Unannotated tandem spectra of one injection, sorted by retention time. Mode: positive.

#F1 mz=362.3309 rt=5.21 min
* 95.090: 3
* 102.056: 4
* 105.034: 7
* 120.069: 3
* 163.076: 22
* 266.288: 4
* 287.726: 3
* 307.225: 3
* 308.295: 7
* 309.294: 6
* 326.307: 15
* 328.313: 4
* 342.299: 4
* 344.316: 53
* 345.233: 4
* 345.319: 10
* 360.349: 4
* 362.327: 100

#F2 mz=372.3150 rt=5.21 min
* 123.119: 1
* 144.099: 3
* 191.179: 2
* 193.195: 1
* 209.185: 2
* 211.214: 1
* 217.131: 1
* 219.107: 1
* 227.196: 3
* 268.264: 16
* 269.267: 7
* 311.220: 8
* 312.226: 2
* 313.236: 13
* 314.239: 6
* 353.255: 1
* 370.294: 21
* 372.311: 100

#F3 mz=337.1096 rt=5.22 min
* 185.134: 47
* 239.250: 47
* 254.048: 54
* 280.162: 58
* 293.123: 51
* 319.189: 40
* 335.219: 100

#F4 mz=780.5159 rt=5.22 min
* 126.099: 6
* 132.084: 6
* 175.987: 6
* 213.104: 6
* 266.165: 6
* 267.161: 6
* 303.137: 6
* 304.125: 6
* 308.295: 6
* 321.215: 6
* 326.309: 6
* 344.320: 6
* 365.133: 12
* 436.176: 6
* 437.193: 100
* 438.197: 21
* 502.276: 7
* 761.536: 7

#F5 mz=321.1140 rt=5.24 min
* 127.112: 71
* 141.073: 100
* 142.050: 75
* 147.086: 68
* 151.076: 71
* 189.170: 68
* 199.075: 68
* 203.085: 71
* 210.082: 79
* 230.146: 75
* 252.267: 71
* 281.024: 68
* 301.274: 68
* 308.140: 46
* 314.213: 82
* 319.308: 71

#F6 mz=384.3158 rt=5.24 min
* 115.111: 10
* 173.152: 10
* 234.124: 7
* 285.263: 6
* 301.126: 7
* 315.236: 9
* 323.221: 7
* 325.234: 16
* 326.239: 13
* 327.259: 6
* 334.673: 8
* 347.995: 6
* 365.289: 11
* 367.247: 6
* 379.435: 7
* 382.244: 6
* 382.296: 13
* 384.312: 100

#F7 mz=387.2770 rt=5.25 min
* 117.088: 20
* 197.133: 17
* 230.125: 19
* 242.223: 19
* 279.227: 17
* 286.106: 16
* 300.188: 18
* 309.200: 15
* 310.162: 19
* 325.236: 41
* 325.835: 17
* 326.236: 12
* 326.284: 18
* 368.162: 14
* 369.221: 18
* 377.772: 16
* 384.309: 82
* 385.313: 100

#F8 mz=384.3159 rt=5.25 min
* 117.090: 25
* 173.153: 62
* 174.984: 20
* 201.148: 19
* 219.069: 20
* 223.209: 29
* 233.175: 19
* 239.204: 18
* 241.214: 15
* 242.227: 20
* 276.877: 19
* 276.933: 24
* 323.221: 25
* 325.236: 100
* 360.255: 16
* 365.288: 50
* 367.399: 20
* 382.297: 17

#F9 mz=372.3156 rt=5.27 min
* 122.103: 1
* 127.146: 1
* 144.102: 1
* 183.216: 1
* 193.208: 1
* 207.090: 1
* 213.116: 1
* 250.272: 1
* 268.265: 4
* 269.274: 1
* 311.222: 1
* 313.235: 12
* 314.243: 2
* 332.012: 1
* 342.707: 1
* 353.206: 1
* 370.295: 9
* 372.311: 100

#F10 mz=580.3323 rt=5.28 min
* 133.087: 6
* 168.105: 6
* 207.056: 7
* 237.099: 6
* 265.144: 6
* 270.859: 8
* 307.162: 7
* 335.224: 11
* 337.104: 100
* 338.106: 24
* 338.303: 32
* 339.111: 10
* 339.308: 15
* 340.308: 6
* 368.188: 6
* 425.193: 6
* 473.230: 7
* 541.355: 7

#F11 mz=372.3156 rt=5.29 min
* 95.088: 1
* 144.101: 1
* 149.058: 1
* 193.193: 1
* 211.204: 1
* 237.160: 1
* 245.104: 1
* 268.265: 1
* 311.224: 1
* 313.236: 10
* 314.240: 2
* 315.252: 1
* 332.023: 1
* 349.290: 1
* 370.221: 1
* 370.298: 2
* 370.427: 1
* 372.311: 100

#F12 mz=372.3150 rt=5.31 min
* 137.138: 1
* 144.102: 2
* 151.946: 1
* 211.095: 1
* 211.209: 2
* 214.040: 1
* 226.212: 1
* 268.264: 2
* 269.262: 2
* 296.048: 2
* 301.177: 1
* 311.230: 2
* 313.237: 17
* 314.238: 3
* 329.117: 1
* 369.238: 1
* 370.297: 6
* 372.311: 100

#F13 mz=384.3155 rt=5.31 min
* 115.083: 34
* 115.110: 36
* 129.076: 29
* 139.152: 34
* 141.115: 25
* 173.155: 28
* 185.031: 25
* 223.199: 49
* 242.221: 28
* 262.106: 26
* 275.054: 28
* 276.209: 30
* 286.107: 30
* 318.921: 34
* 325.236: 100
* 350.304: 28
* 365.260: 36
* 382.198: 34

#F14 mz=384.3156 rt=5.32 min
* 111.078: 2
* 149.065: 2
* 150.135: 2
* 239.201: 2
* 282.282: 2
* 283.044: 2
* 287.096: 2
* 294.231: 2
* 313.139: 2
* 320.193: 2
* 323.223: 5
* 325.237: 13
* 326.242: 3
* 327.024: 2
* 347.248: 2
* 365.270: 2
* 382.296: 3
* 384.310: 100

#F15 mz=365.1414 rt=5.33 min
* 92.062: 68
* 151.101: 79
* 157.121: 75
* 161.091: 71
* 177.086: 68
* 190.128: 100
* 265.892: 71
* 344.318: 86
* 362.333: 64
* 363.223: 71
* 363.328: 57

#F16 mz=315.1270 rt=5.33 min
* 91.050: 5
* 97.105: 6
* 105.033: 47
* 106.087: 11
* 109.103: 6
* 119.053: 7
* 127.056: 5
* 135.081: 6
* 149.059: 100
* 150.063: 6
* 151.062: 10
* 152.066: 5
* 163.072: 6
* 168.923: 7
* 177.095: 6
* 189.055: 5
* 263.244: 5
* 277.209: 5

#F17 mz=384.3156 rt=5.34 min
* 97.071: 1
* 111.119: 1
* 117.094: 1
* 138.090: 1
* 139.145: 1
* 144.102: 2
* 149.063: 1
* 152.029: 1
* 158.059: 1
* 223.206: 2
* 241.217: 2
* 282.281: 2
* 323.221: 2
* 325.237: 21
* 326.239: 5
* 365.218: 1
* 382.300: 3
* 384.311: 100

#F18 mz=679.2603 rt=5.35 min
* 105.030: 6
* 133.087: 15
* 286.056: 7
* 326.306: 7
* 329.200: 9
* 337.105: 59
* 338.107: 18
* 362.325: 35
* 363.328: 8
* 365.135: 100
* 365.191: 11
* 366.139: 20
* 367.132: 11
* 368.148: 7
* 399.065: 6
* 426.263: 8
* 523.255: 8
* 619.199: 7

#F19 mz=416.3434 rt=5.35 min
* 105.072: 38
* 119.084: 100
* 120.088: 34
* 128.066: 48
* 135.078: 34
* 188.089: 50
* 208.073: 36
* 265.016: 45
* 283.025: 52
* 330.019: 36
* 341.075: 34
* 342.090: 38
* 355.887: 38
* 369.066: 36
* 371.085: 41
* 398.383: 36
* 413.302: 34
* 414.315: 62

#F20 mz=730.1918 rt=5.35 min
* 105.031: 17
* 149.060: 16
* 150.064: 16
* 160.989: 14
* 179.003: 21
* 197.015: 12
* 215.021: 19
* 251.996: 10
* 256.041: 10
* 317.711: 10
* 327.041: 13
* 353.061: 10
* 413.277: 10
* 416.066: 79
* 417.064: 21
* 434.075: 100
* 435.079: 22
* 436.086: 19

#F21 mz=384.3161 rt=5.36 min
* 115.110: 1
* 144.101: 2
* 149.059: 2
* 163.072: 1
* 193.124: 3
* 223.207: 4
* 224.211: 3
* 241.216: 2
* 250.065: 2
* 295.023: 1
* 316.062: 1
* 317.003: 1
* 325.236: 23
* 326.240: 7
* 334.095: 1
* 347.257: 1
* 365.221: 2
* 384.310: 100

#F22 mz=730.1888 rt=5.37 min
* 149.061: 38
* 160.993: 9
* 179.000: 8
* 191.004: 7
* 197.008: 16
* 206.118: 6
* 215.022: 17
* 316.332: 10
* 317.319: 10
* 337.102: 9
* 371.078: 7
* 416.066: 49
* 417.070: 22
* 433.096: 9
* 434.073: 100
* 435.078: 23
* 436.087: 9
* 730.180: 9

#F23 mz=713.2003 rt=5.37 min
* 137.096: 7
* 149.058: 25
* 179.003: 20
* 183.000: 7
* 197.011: 15
* 215.027: 8
* 249.040: 9
* 267.056: 9
* 285.063: 10
* 337.113: 10
* 371.073: 8
* 390.093: 10
* 399.071: 100
* 400.076: 27
* 401.101: 9
* 417.085: 29
* 418.087: 21
* 419.092: 7

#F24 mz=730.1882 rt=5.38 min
* 105.033: 19
* 117.094: 5
* 149.060: 30
* 160.994: 13
* 179.003: 12
* 197.014: 13
* 233.096: 5
* 312.042: 8
* 316.318: 14
* 371.072: 5
* 402.245: 6
* 416.064: 71
* 417.068: 9
* 434.078: 100
* 435.078: 29
* 436.084: 8
* 438.071: 7
* 730.189: 7

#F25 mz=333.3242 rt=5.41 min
* 105.034: 32
* 106.037: 6
* 126.931: 2
* 149.060: 100
* 150.062: 8
* 151.063: 3
* 258.278: 2
* 277.122: 2
* 284.921: 2
* 289.919: 2
* 296.294: 4
* 314.304: 5
* 331.192: 2
* 333.322: 3

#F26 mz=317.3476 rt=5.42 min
* 93.072: 5
* 105.034: 32
* 106.034: 5
* 141.161: 4
* 141.952: 4
* 149.033: 5
* 149.059: 100
* 150.063: 24
* 159.970: 6
* 164.916: 5
* 175.055: 5
* 184.051: 5
* 185.129: 5
* 205.163: 4
* 229.092: 5
* 258.277: 16
* 275.169: 4
* 279.234: 5

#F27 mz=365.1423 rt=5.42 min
* 107.088: 32
* 165.079: 35
* 178.067: 32
* 201.151: 32
* 207.880: 33
* 226.227: 37
* 254.210: 32
* 293.934: 32
* 323.164: 48
* 333.147: 38
* 342.045: 32
* 363.155: 100

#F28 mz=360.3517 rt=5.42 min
* 105.032: 28
* 106.038: 6
* 149.009: 6
* 149.058: 14
* 163.076: 73
* 164.080: 7
* 183.132: 8
* 191.100: 6
* 193.026: 6
* 214.043: 7
* 298.315: 5
* 317.134: 6
* 342.227: 4
* 342.259: 5
* 344.875: 7
* 358.242: 7
* 360.347: 100

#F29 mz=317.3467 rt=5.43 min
* 99.044: 5
* 105.034: 17
* 106.038: 7
* 131.024: 6
* 135.081: 6
* 149.060: 100
* 150.062: 21
* 153.124: 9
* 159.975: 5
* 163.154: 5
* 177.094: 9
* 202.063: 5
* 221.196: 5
* 241.225: 5
* 253.114: 8
* 258.281: 11
* 263.237: 5
* 298.319: 5

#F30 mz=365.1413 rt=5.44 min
* 123.114: 55
* 135.122: 55
* 173.091: 100
* 225.152: 48
* 249.980: 52
* 310.246: 52
* 323.162: 38
* 324.026: 50
* 346.246: 60
* 346.887: 50

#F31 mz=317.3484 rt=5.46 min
* 97.972: 7
* 105.033: 19
* 106.043: 7
* 116.070: 9
* 134.993: 7
* 149.060: 100
* 150.064: 21
* 186.850: 9
* 189.020: 11
* 223.061: 12
* 227.035: 12
* 250.027: 9
* 281.237: 7
* 284.253: 8
* 285.058: 7
* 292.080: 8
* 302.217: 8
* 315.162: 8

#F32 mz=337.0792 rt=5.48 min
* 138.977: 20
* 153.026: 23
* 159.970: 23
* 170.005: 23
* 171.969: 23
* 204.057: 20
* 210.024: 23
* 221.104: 24
* 228.040: 21
* 274.095: 20
* 280.226: 100
* 282.057: 20
* 296.130: 22
* 301.222: 20
* 302.193: 23
* 312.741: 23
* 314.925: 22
* 321.123: 21

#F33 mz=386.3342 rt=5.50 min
* 128.019: 7
* 146.992: 7
* 182.122: 7
* 191.109: 7
* 211.147: 7
* 219.181: 7
* 237.081: 8
* 237.154: 9
* 297.034: 7
* 324.330: 8
* 325.003: 7
* 325.239: 28
* 326.242: 12
* 327.248: 10
* 341.189: 7
* 349.182: 8
* 371.237: 10
* 384.312: 100

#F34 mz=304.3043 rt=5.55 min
* 91.054: 7
* 92.053: 5
* 113.060: 5
* 119.017: 3
* 172.939: 4
* 212.238: 10
* 213.244: 5
* 245.153: 3
* 254.281: 4
* 256.857: 3
* 269.275: 4
* 284.297: 4
* 304.301: 100

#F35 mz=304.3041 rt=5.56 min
* 92.058: 37
* 120.959: 42
* 123.081: 33
* 127.112: 33
* 212.237: 100
* 254.273: 44

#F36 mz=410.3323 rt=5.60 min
* 109.101: 12
* 135.082: 11
* 144.102: 13
* 157.934: 11
* 191.112: 10
* 193.194: 10
* 195.081: 11
* 195.120: 10
* 208.075: 11
* 221.227: 12
* 231.211: 14
* 232.080: 13
* 249.215: 19
* 263.031: 17
* 289.117: 10
* 325.143: 15
* 351.253: 100
* 352.257: 33

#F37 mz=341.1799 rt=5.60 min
* 105.033: 12
* 105.071: 30
* 115.053: 11
* 128.063: 17
* 133.062: 19
* 135.082: 38
* 145.065: 22
* 155.059: 9
* 161.095: 13
* 163.075: 29
* 173.096: 36
* 191.106: 100
* 192.104: 13
* 197.066: 9
* 293.154: 12
* 325.140: 36
* 326.146: 9
* 339.113: 14

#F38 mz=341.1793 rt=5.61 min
* 105.035: 8
* 105.069: 8
* 106.972: 6
* 117.070: 9
* 133.065: 24
* 134.066: 10
* 135.080: 29
* 145.064: 8
* 163.075: 38
* 173.095: 21
* 191.106: 100
* 192.110: 22
* 318.935: 6
* 325.142: 40
* 326.148: 8
* 327.155: 8
* 339.108: 6
* 339.249: 6

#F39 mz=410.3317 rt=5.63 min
* 109.100: 9
* 121.101: 5
* 138.017: 5
* 144.097: 5
* 153.134: 5
* 198.005: 5
* 207.167: 5
* 215.088: 5
* 222.229: 5
* 232.214: 5
* 253.045: 5
* 289.222: 5
* 321.165: 5
* 322.174: 5
* 330.402: 5
* 351.252: 100
* 352.257: 13
* 367.822: 7

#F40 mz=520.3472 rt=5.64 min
* 99.080: 15
* 104.108: 55
* 115.053: 15
* 125.002: 21
* 127.069: 15
* 157.122: 100
* 158.128: 19
* 175.134: 25
* 184.074: 41
* 187.122: 16
* 205.084: 14
* 215.167: 32
* 226.918: 14
* 234.169: 14
* 301.177: 14
* 369.204: 20
* 416.940: 15
* 518.355: 16

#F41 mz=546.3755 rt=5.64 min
* 110.071: 7
* 122.066: 7
* 136.081: 6
* 155.062: 7
* 192.152: 7
* 224.892: 8
* 254.144: 7
* 337.104: 18
* 369.223: 6
* 383.190: 6
* 388.254: 7
* 389.226: 6
* 488.304: 8
* 489.305: 6
* 503.319: 26
* 504.321: 14
* 543.329: 10
* 546.370: 100

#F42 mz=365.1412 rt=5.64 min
* 131.090: 49
* 161.101: 40
* 167.085: 45
* 171.116: 45
* 171.139: 40
* 231.076: 40
* 249.022: 43
* 305.103: 55
* 307.103: 28
* 321.190: 45
* 323.092: 51
* 323.189: 47
* 326.148: 40
* 333.194: 45
* 343.146: 47
* 363.162: 100

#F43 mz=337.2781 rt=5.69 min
* 127.074: 77
* 162.015: 85
* 177.065: 85
* 245.225: 96
* 262.937: 100
* 309.263: 88

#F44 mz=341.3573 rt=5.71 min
* 97.101: 3
* 105.032: 9
* 115.091: 4
* 144.102: 3
* 163.077: 33
* 183.038: 4
* 191.108: 3
* 196.887: 4
* 234.041: 5
* 239.247: 3
* 240.230: 5
* 275.195: 3
* 276.173: 4
* 296.294: 31
* 297.293: 8
* 311.098: 4
* 339.275: 4
* 341.352: 100

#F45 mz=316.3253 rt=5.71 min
* 105.033: 23
* 123.114: 6
* 145.104: 6
* 149.060: 35
* 150.062: 5
* 191.948: 5
* 223.062: 6
* 247.165: 5
* 268.297: 6
* 279.230: 5
* 280.298: 22
* 280.758: 6
* 281.309: 18
* 298.309: 100
* 299.316: 31
* 301.332: 7
* 309.071: 7
* 314.279: 5

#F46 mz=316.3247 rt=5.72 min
* 100.127: 6
* 105.033: 12
* 109.102: 9
* 123.119: 11
* 135.104: 8
* 149.059: 64
* 150.060: 11
* 205.063: 6
* 210.056: 7
* 224.180: 6
* 243.140: 6
* 268.302: 8
* 280.305: 11
* 281.227: 7
* 281.292: 7
* 298.310: 100
* 299.314: 38
* 300.317: 12

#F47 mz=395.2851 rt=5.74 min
* 85.031: 10
* 97.099: 7
* 116.969: 7
* 134.100: 7
* 144.103: 7
* 155.109: 7
* 171.118: 7
* 237.221: 19
* 255.229: 12
* 261.116: 7
* 268.056: 9
* 290.688: 8
* 296.295: 73
* 300.098: 7
* 325.125: 8
* 339.252: 100
* 340.252: 6
* 343.090: 7

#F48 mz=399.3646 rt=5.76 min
* 237.224: 4
* 255.232: 2
* 296.295: 100
* 297.296: 21
* 339.252: 17
* 340.255: 7
* 341.262: 3
* 396.279: 4
* 397.291: 3

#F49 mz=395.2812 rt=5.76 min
* 119.084: 8
* 121.038: 6
* 143.108: 7
* 164.151: 6
* 191.114: 8
* 255.226: 7
* 275.899: 7
* 281.104: 6
* 282.195: 6
* 296.292: 10
* 339.249: 14
* 340.266: 6
* 350.365: 6
* 355.789: 6
* 371.182: 6
* 373.241: 6
* 377.293: 7
* 395.277: 100

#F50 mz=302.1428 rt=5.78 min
* 105.034: 33
* 111.079: 6
* 113.058: 8
* 147.115: 7
* 163.075: 100
* 164.082: 10
* 197.156: 6
* 240.275: 6
* 243.100: 6
* 263.899: 7
* 271.168: 6
* 287.204: 6
* 300.324: 5

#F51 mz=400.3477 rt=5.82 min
* 113.095: 2
* 118.127: 2
* 119.088: 3
* 171.113: 2
* 233.194: 3
* 238.230: 3
* 258.242: 3
* 296.296: 10
* 318.935: 2
* 334.855: 3
* 339.249: 4
* 341.267: 9
* 342.270: 4
* 355.200: 3
* 359.252: 3
* 397.210: 3
* 398.325: 26
* 400.342: 100

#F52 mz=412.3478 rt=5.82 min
* 96.085: 33
* 105.036: 33
* 142.090: 40
* 202.029: 32
* 203.025: 38
* 219.119: 45
* 231.218: 37
* 242.038: 37
* 255.165: 37
* 325.129: 23
* 353.268: 100
* 362.140: 40
* 367.136: 35
* 392.264: 60
* 393.221: 32
* 397.257: 32
* 410.330: 50

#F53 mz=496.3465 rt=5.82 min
* 86.096: 17
* 98.985: 16
* 103.067: 19
* 104.106: 43
* 149.065: 21
* 177.110: 16
* 184.074: 100
* 209.152: 17
* 210.930: 16
* 235.104: 20
* 238.893: 18
* 261.103: 17
* 337.103: 18
* 396.168: 18
* 412.894: 18
* 468.833: 17
* 470.997: 16
* 479.335: 24

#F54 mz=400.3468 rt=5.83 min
* 113.131: 2
* 127.150: 2
* 130.052: 3
* 154.935: 3
* 155.020: 2
* 166.105: 2
* 172.978: 2
* 219.145: 2
* 239.228: 2
* 255.235: 3
* 296.297: 6
* 321.126: 2
* 337.132: 3
* 339.249: 9
* 341.270: 10
* 342.273: 6
* 398.322: 31
* 400.342: 100

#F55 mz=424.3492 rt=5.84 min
* 110.104: 59
* 127.965: 49
* 174.157: 54
* 175.131: 51
* 205.155: 56
* 213.194: 62
* 265.053: 54
* 270.176: 54
* 283.192: 49
* 285.191: 72
* 320.108: 62
* 323.021: 54
* 323.219: 54
* 362.219: 54
* 365.270: 100
* 421.348: 74

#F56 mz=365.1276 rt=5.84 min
* 142.069: 41
* 219.198: 41
* 226.075: 46
* 227.173: 50
* 243.103: 100
* 296.075: 48
* 309.102: 46
* 317.226: 46
* 325.144: 41
* 342.958: 41
* 344.203: 43
* 363.190: 46

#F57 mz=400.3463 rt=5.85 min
* 119.938: 6
* 144.098: 6
* 145.101: 6
* 232.942: 5
* 237.219: 5
* 296.295: 11
* 327.197: 5
* 329.012: 5
* 339.213: 5
* 339.250: 5
* 341.244: 5
* 341.266: 9
* 342.278: 9
* 344.274: 5
* 363.003: 6
* 398.324: 9
* 398.381: 7
* 400.342: 100

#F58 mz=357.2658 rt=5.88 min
* 100.996: 6
* 103.039: 6
* 105.033: 43
* 128.986: 6
* 133.032: 8
* 148.118: 7
* 163.075: 100
* 164.080: 12
* 261.241: 6
* 296.253: 6
* 296.293: 8
* 318.996: 6
* 335.160: 7
* 337.264: 6
* 338.342: 6
* 339.147: 6
* 355.274: 5
* 357.263: 18

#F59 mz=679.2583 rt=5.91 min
* 163.078: 3
* 199.124: 4
* 207.133: 4
* 235.162: 3
* 301.132: 3
* 322.189: 4
* 337.105: 100
* 337.187: 3
* 338.109: 28
* 339.112: 12
* 342.167: 3
* 356.806: 4
* 365.135: 55
* 366.138: 24
* 472.901: 3
* 501.239: 4
* 539.100: 3
* 652.058: 3

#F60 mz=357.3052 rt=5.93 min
* 95.086: 4
* 105.033: 30
* 109.101: 5
* 111.079: 4
* 111.114: 6
* 163.076: 100
* 163.151: 6
* 167.186: 5
* 247.241: 8
* 248.246: 5
* 265.252: 17
* 283.260: 6
* 296.293: 5
* 339.290: 24
* 340.288: 5
* 355.169: 4
* 355.328: 4
* 357.300: 39

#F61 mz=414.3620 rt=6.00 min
* 119.084: 5
* 145.101: 5
* 149.133: 5
* 168.100: 5
* 196.096: 6
* 200.120: 5
* 203.101: 5
* 225.256: 6
* 227.173: 6
* 251.232: 5
* 252.237: 5
* 312.910: 5
* 353.272: 24
* 354.277: 21
* 355.280: 10
* 412.340: 100
* 412.409: 5
* 414.357: 44

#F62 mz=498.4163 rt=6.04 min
* 105.034: 12
* 115.113: 25
* 117.091: 13
* 159.141: 8
* 173.153: 100
* 174.157: 15
* 175.133: 9
* 231.195: 63
* 232.196: 10
* 233.171: 25
* 275.968: 8
* 289.233: 12
* 309.221: 9
* 349.260: 10
* 362.133: 12
* 481.372: 70
* 482.371: 12
* 483.378: 10

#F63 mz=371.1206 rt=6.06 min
* 105.033: 68
* 106.039: 29
* 163.074: 100
* 164.078: 13
* 189.022: 9
* 218.992: 9
* 221.030: 9
* 262.995: 9
* 283.260: 25
* 309.096: 17
* 310.096: 10
* 310.311: 12
* 311.064: 10
* 311.112: 10
* 329.286: 9
* 368.143: 18
* 368.432: 9
* 369.123: 10

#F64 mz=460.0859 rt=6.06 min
* 105.033: 16
* 107.048: 11
* 135.079: 39
* 136.083: 8
* 163.075: 37
* 191.107: 100
* 192.110: 8
* 211.017: 11
* 270.029: 16
* 305.148: 12
* 309.205: 23
* 310.049: 18
* 310.201: 12
* 323.164: 14
* 328.059: 12
* 338.047: 18
* 414.078: 11
* 457.337: 9

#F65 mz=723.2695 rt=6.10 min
* 117.090: 3
* 133.082: 4
* 273.223: 3
* 313.681: 3
* 352.261: 3
* 353.191: 3
* 365.130: 6
* 369.731: 3
* 381.109: 100
* 382.113: 26
* 382.198: 3
* 383.108: 12
* 384.113: 5
* 427.103: 6
* 471.121: 3
* 528.260: 3
* 612.375: 3
* 721.477: 8

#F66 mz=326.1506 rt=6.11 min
* 105.033: 18
* 109.103: 8
* 156.116: 7
* 163.077: 18
* 197.016: 17
* 234.060: 6
* 251.138: 7
* 255.127: 17
* 263.231: 7
* 265.127: 9
* 267.119: 7
* 267.142: 7
* 267.267: 12
* 271.192: 8
* 285.284: 9
* 305.158: 7
* 324.324: 22
* 326.146: 100

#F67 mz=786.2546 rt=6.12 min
* 105.034: 13
* 160.987: 7
* 163.074: 21
* 179.003: 13
* 197.011: 11
* 199.123: 8
* 222.140: 8
* 257.811: 8
* 283.807: 8
* 322.055: 11
* 340.070: 15
* 442.225: 8
* 443.238: 8
* 444.096: 72
* 445.104: 22
* 448.346: 8
* 462.106: 100
* 463.109: 18

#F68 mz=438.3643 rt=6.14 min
* 105.065: 16
* 115.112: 14
* 117.090: 15
* 123.116: 17
* 143.087: 14
* 175.155: 14
* 202.026: 18
* 263.221: 15
* 269.219: 14
* 287.005: 14
* 336.333: 14
* 355.129: 14
* 355.212: 14
* 379.283: 100
* 380.285: 23
* 385.122: 14
* 399.101: 16
* 399.189: 14

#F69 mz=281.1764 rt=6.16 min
* 95.088: 92
* 97.099: 51
* 124.113: 54
* 135.118: 56
* 141.129: 64
* 149.131: 59
* 151.112: 56
* 152.117: 59
* 171.142: 59
* 189.165: 100
* 211.968: 54
* 219.145: 56
* 221.188: 51
* 223.134: 56
* 245.234: 82
* 263.228: 59
* 279.094: 51
* 279.154: 56

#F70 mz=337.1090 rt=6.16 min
* 125.020: 95
* 271.082: 95
* 294.244: 95
* 295.169: 100
* 335.216: 95

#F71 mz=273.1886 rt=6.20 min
* 115.056: 5
* 128.061: 5
* 129.070: 10
* 142.078: 4
* 155.084: 5
* 157.101: 4
* 167.078: 5
* 169.099: 5
* 182.108: 6
* 197.132: 23
* 198.134: 7
* 210.108: 8
* 212.156: 7
* 225.127: 16
* 227.175: 4
* 255.176: 21
* 256.177: 7
* 273.186: 100

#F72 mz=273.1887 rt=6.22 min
* 105.054: 28
* 115.055: 49
* 119.092: 26
* 128.061: 37
* 129.070: 36
* 155.085: 24
* 157.096: 29
* 169.106: 21
* 182.108: 34
* 185.099: 21
* 197.131: 56
* 212.154: 37
* 225.128: 51
* 229.122: 24
* 240.150: 30
* 244.262: 39
* 255.174: 100
* 271.191: 35

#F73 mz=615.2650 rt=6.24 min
* 265.149: 10
* 277.086: 7
* 301.137: 14
* 310.877: 6
* 315.119: 7
* 331.219: 6
* 335.124: 22
* 336.127: 14
* 337.105: 100
* 338.105: 22
* 417.139: 6
* 437.198: 6
* 504.338: 6
* 529.797: 7
* 579.152: 7
* 608.937: 7
* 613.350: 6
* 613.440: 6

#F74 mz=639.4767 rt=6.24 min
* 102.068: 9
* 126.881: 7
* 157.123: 53
* 159.138: 12
* 173.117: 9
* 175.133: 30
* 177.150: 8
* 188.108: 8
* 215.163: 25
* 227.101: 7
* 234.175: 17
* 266.158: 7
* 274.203: 8
* 301.146: 20
* 365.136: 100
* 459.943: 8
* 472.322: 8
* 553.243: 8

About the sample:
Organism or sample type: Homo sapiens
MS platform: maXis
Preparation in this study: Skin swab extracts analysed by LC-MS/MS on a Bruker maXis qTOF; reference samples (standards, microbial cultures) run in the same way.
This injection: material: skin swab
Title: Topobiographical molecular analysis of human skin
